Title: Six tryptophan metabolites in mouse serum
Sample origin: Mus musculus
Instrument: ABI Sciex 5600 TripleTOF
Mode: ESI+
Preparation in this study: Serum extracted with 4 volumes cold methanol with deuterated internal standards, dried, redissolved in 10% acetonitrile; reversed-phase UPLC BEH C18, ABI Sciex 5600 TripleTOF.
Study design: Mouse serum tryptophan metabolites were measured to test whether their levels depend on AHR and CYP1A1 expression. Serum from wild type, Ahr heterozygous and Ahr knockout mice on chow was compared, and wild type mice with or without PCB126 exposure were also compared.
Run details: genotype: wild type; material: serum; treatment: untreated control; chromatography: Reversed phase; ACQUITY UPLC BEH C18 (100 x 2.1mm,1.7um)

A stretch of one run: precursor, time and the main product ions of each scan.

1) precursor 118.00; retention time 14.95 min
55.934 9
57.930 6
57.945 4
58.065 100
59.072 29
59.928 21
61.926 24
71.928 8
72.935 22
76.928 5
76.934 18
89.938 5

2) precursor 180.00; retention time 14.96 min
73.027 45
108.079 100

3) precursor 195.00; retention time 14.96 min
65.037 7
67.057 5
77.038 38
89.058 8
93.032 11
95.048 52
121.028 52
135.044 9
135.116 5
136.051 5
149.061 54
153.923 10
163.078 5
167.070 100

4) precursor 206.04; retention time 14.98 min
73.027 10
115.077 13
123.089 53
124.091 100
160.089 61

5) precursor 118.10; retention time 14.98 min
55.936 2
58.065 100
59.072 38
59.929 21
61.927 12
71.932 7
72.936 28
76.932 25
89.941 6

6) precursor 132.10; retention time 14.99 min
55.934 8
61.926 4
62.928 100
63.928 5
72.937 6
89.938 4
90.903 21
103.953 20

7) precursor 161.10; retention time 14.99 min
57.935 6
133.067 76
145.063 10
146.073 30
146.086 100

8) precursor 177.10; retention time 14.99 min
55.933 8
57.937 3
59.930 17
65.037 9
94.898 81
95.086 8
100.955 4
101.064 5
121.029 12
121.103 9
128.964 3
135.926 100
149.025 40
153.936 3

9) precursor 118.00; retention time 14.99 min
55.931 13
57.934 8
58.065 100
59.073 31
59.931 24
61.928 14
71.928 16
72.936 8
72.942 10
76.931 16
89.933 4

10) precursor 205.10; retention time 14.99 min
55.054 7
79.055 16
123.080 100
129.071 14
149.026 17

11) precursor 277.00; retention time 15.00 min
56.965 23
105.067 16
131.073 71
259.200 100

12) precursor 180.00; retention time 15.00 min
53.949 58
93.964 51
162.130 100

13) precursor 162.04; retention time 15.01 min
70.066 18
72.045 5
73.027 100
88.075 6
102.931 5
116.071 60
130.068 3
144.067 5

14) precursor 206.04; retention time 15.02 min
73.036 39
123.086 100
124.081 92

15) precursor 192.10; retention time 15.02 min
192.143 67
192.174 100

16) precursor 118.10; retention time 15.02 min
55.947 5
56.049 2
57.929 2
58.065 100
59.074 29
59.928 11
61.926 11
61.933 4
71.931 12
72.936 30
76.931 8
76.938 3

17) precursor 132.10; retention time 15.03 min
55.938 10
62.928 100
71.929 15
90.902 38
103.954 19

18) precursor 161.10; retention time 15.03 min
74.934 12
77.036 6
79.051 38
91.061 34
105.077 29
133.063 25
145.073 13
146.087 35
161.103 100

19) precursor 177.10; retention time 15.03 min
57.938 28
59.931 12
77.038 9
79.054 9
94.900 89
100.956 25
101.056 7
107.048 15
115.053 8
118.090 12
135.926 100
149.023 13
149.036 4
159.085 9

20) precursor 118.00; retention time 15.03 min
55.934 5
58.064 100
59.073 17
59.933 4
61.928 8
71.929 4
72.936 10
76.932 19

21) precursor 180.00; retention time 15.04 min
94.971 17
96.936 100
138.960 80

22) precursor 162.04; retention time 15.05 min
55.051 8
57.934 24
58.939 6
70.061 13
72.048 9
73.028 100
74.932 13
98.963 23
99.969 5
102.931 8
116.069 71
131.066 18
146.095 19
147.099 13

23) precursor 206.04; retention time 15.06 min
57.936 25
73.028 100
123.077 37

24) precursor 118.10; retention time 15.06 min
58.064 100
59.073 37
59.929 25
61.927 8
72.939 15
76.932 23

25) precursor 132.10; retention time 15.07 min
55.929 4
55.935 4
61.924 3
61.927 8
62.928 100
90.897 6
90.903 20
102.951 12
103.957 37

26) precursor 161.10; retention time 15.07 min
57.934 70
114.960 40
131.075 84
133.064 64
145.077 100
146.084 45

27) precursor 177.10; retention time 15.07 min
57.934 19
59.044 9
65.041 14
77.039 15
91.980 16
93.036 16
94.901 100
100.956 45
107.046 29
115.053 12
135.924 49
135.934 53
149.025 70
159.087 21

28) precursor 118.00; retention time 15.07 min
55.932 10
57.936 10
58.064 100
59.073 29
59.930 10
61.936 5
71.927 3
72.937 22
76.934 27
89.942 6
98.964 5

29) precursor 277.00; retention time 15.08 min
57.066 17
67.056 24
93.065 42
104.114 30
105.067 45
109.098 46
116.980 32
122.913 100
124.993 33
127.859 17
129.880 33
149.133 72
166.951 19
189.154 81

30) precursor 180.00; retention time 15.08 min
79.054 61
120.082 100

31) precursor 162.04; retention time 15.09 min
57.069 5
57.934 14
59.929 4
70.063 19
73.028 100
98.962 3
99.966 8
115.060 6
116.046 7
116.071 75
120.079 4
144.062 12
145.091 4
146.095 14

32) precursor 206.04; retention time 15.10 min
70.067 15
123.077 20
124.083 100
160.103 45
191.145 25

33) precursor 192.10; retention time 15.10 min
192.178 100

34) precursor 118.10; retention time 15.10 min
58.065 100
59.073 21
59.929 21
61.927 11
63.930 2
72.079 5
72.937 13
76.933 25
89.936 4

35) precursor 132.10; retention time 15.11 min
55.933 8
61.929 7
62.929 100
63.926 6
72.937 5
73.938 6
90.904 34
90.934 11
103.957 23

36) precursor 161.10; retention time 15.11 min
84.959 15
105.063 17
117.057 71
133.059 9
161.104 100

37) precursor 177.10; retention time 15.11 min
50.952 2
57.934 15
59.928 29
79.053 3
91.052 49
93.035 3
94.898 100
126.960 10
131.091 10
135.926 95
149.020 4
149.031 7

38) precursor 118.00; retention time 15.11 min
57.932 4
58.065 100
59.073 24
59.931 17
61.926 8
61.934 3
72.937 13
76.932 10

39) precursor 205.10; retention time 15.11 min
55.055 5
79.054 4
81.070 4
96.961 2
123.078 100
144.091 5
149.028 10
177.065 3

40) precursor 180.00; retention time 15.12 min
73.028 69
108.082 100
120.971 53

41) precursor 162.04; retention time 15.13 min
57.932 5
70.062 12
72.045 6
73.028 100
98.961 3
99.970 10
116.069 45
144.059 4
146.093 19
147.111 5

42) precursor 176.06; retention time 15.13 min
131.071 39
134.923 100
161.119 87

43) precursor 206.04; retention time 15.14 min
73.028 27
88.044 6
123.080 100
188.081 9
191.142 9

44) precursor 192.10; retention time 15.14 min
133.903 100

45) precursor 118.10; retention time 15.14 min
54.937 5
55.934 6
57.933 5
58.065 100
59.073 33
59.931 25
61.928 21
72.936 25
76.933 32
83.927 7
89.940 20

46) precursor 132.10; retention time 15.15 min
55.931 6
61.927 9
62.929 100
90.899 4
90.906 19
103.955 31
103.963 8

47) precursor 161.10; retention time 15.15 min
57.935 20
84.957 16
91.053 33
128.060 30
133.058 30
133.072 10
143.084 31
145.067 42
146.083 58
161.097 100

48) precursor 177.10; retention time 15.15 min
50.954 5
57.935 12
59.046 6
59.932 18
77.042 5
79.054 8
91.057 7
93.069 6
94.899 82
100.958 4
107.084 4
121.029 4
135.928 100
149.020 20

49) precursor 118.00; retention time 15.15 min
55.936 10
58.064 100
59.073 30
59.929 27
61.927 18
71.931 14
72.935 21
76.933 48

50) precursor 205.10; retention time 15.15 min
77.040 3
79.050 4
81.068 6
93.066 6
95.086 4
105.069 9
109.104 7
121.099 17
123.080 100
149.015 16
149.027 16
149.141 8
205.104 6

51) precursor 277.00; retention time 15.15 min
91.056 14
95.089 57
107.089 15
119.088 64
121.098 48
133.110 17
157.050 55
165.051 56
166.941 76
179.113 20
193.112 20
217.860 86
217.870 43
231.170 100

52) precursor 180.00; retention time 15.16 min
65.038 23
73.032 74
134.099 100

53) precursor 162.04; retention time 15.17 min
57.935 9
58.943 9
70.065 17
72.047 4
73.028 100
77.043 4
116.071 71
120.952 3
130.067 14
131.069 3
134.071 10
144.059 4
146.102 5

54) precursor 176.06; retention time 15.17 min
91.055 18
92.901 92
93.903 56
103.055 78
133.931 89
134.920 67
134.934 100
149.112 47

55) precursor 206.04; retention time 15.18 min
61.037 73
73.030 100
91.052 45
124.080 39
164.938 30

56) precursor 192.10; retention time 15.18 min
133.958 100

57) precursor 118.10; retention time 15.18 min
55.935 5
58.066 100
59.073 36
59.929 11
59.934 4
61.929 19
71.931 2
72.938 21
76.931 19
91.056 3

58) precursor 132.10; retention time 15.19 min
55.932 2
62.929 100
62.986 2
63.928 5
90.903 37
103.958 30

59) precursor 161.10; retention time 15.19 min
57.940 13
73.928 22
79.053 10
84.961 21
91.056 11
105.062 12
119.086 6
131.063 13
133.100 6
146.078 7
161.102 100

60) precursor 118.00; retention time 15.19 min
55.935 9
57.937 4
58.065 100
59.073 20
59.929 15
61.927 11
72.938 9
76.930 9

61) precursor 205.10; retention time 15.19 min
79.055 5
98.976 6
112.987 8
115.052 9
119.972 4
121.104 11
122.975 4
123.080 100
127.048 4
135.114 7
149.022 18
149.030 12
159.978 5
205.101 9

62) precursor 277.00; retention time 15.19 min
57.938 13
135.115 20
173.877 22
217.855 100
235.848 17
235.867 26
249.072 18
261.081 9

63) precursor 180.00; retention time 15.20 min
52.940 100

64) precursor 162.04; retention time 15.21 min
70.068 14
73.029 100
77.944 6
99.970 12
106.068 6
116.070 81
126.969 4
146.098 8

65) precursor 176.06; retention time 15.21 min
77.037 34
92.054 50
93.894 100
133.932 45
149.109 47

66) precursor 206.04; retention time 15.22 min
73.026 90
88.079 12
123.081 100

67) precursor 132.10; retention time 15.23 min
55.931 7
61.927 8
62.928 100
63.927 5
72.937 15
90.902 62
102.952 11
103.952 27

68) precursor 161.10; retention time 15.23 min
73.930 62
84.962 100
91.056 41
114.947 31
133.063 75

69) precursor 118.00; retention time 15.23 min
57.935 6
58.064 100
59.073 43
59.930 25
61.924 11
61.932 6
71.928 8
72.940 12
76.932 26
89.937 8

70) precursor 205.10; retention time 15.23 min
67.051 7
77.043 10
91.053 12
108.055 12
123.081 100
135.115 13
149.023 30
172.092 11

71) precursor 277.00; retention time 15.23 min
56.964 58
121.104 28
129.898 29
135.932 89
147.114 62
159.115 64
171.143 100
217.864 75
231.206 39

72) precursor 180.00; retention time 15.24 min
108.082 100
136.931 84

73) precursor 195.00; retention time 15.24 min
55.053 11
65.040 16
67.055 11
77.037 52
95.050 100
95.084 20
121.023 18
121.032 60
136.047 14
149.060 32
159.120 13
167.069 86
177.092 10
177.163 10

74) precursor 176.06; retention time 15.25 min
91.050 51
92.903 57
93.899 52
133.929 19
134.929 100
134.947 12
146.096 26
161.119 27

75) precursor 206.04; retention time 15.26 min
73.029 18
124.088 100
134.093 24
164.942 20

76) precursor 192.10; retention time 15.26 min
64.924 16
105.066 40
105.951 100

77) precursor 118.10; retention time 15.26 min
55.934 7
58.065 100
59.073 45
59.930 16
61.927 14
71.930 7
72.941 15
76.934 47

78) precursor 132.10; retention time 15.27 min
55.933 10
62.928 100
62.979 5
72.932 19
90.905 48
102.957 7
103.957 42

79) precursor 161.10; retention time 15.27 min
56.963 16
77.039 27
79.051 28
84.961 48
93.075 40
101.950 21
114.952 50
117.071 84
133.069 36
146.082 100

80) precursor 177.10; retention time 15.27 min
57.933 14
59.930 19
65.038 7
94.899 99
98.962 16
100.956 21
107.085 8
121.029 20
121.100 10
121.106 11
135.120 20
135.926 100
149.023 16
177.096 6

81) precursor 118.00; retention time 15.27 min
55.051 3
55.937 3
57.932 4
58.066 100
59.071 35
59.929 25
61.927 24
72.932 4
72.938 12
76.037 6
76.934 21

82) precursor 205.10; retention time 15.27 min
55.053 4
65.039 5
67.056 5
73.026 8
81.071 11
101.059 9
123.081 100
149.021 7

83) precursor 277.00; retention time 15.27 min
95.083 44
112.992 40
131.088 17
137.963 35
183.089 31
217.045 33
217.861 100
231.091 94
240.097 47

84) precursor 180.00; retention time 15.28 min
73.025 100
108.078 81
120.954 43

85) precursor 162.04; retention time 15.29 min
70.066 17
72.044 10
73.027 100
98.962 7
99.967 7
116.071 93
131.075 8
132.087 10
143.963 9
146.093 2

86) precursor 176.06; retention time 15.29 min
92.908 41
93.906 83
130.066 49
134.927 100
146.108 69

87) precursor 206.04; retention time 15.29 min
73.028 100
88.079 12

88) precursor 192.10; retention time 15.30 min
91.053 100
133.051 40
174.131 46

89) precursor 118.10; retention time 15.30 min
55.933 5
57.933 3
58.065 100
59.073 29
59.928 16
61.927 16
71.926 4
72.937 9
76.930 29

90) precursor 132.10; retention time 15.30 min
55.936 4
61.925 4
62.929 100
73.029 3
90.902 36
103.956 11
103.965 7

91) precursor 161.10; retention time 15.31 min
119.087 42
133.064 100
146.089 35
161.104 98
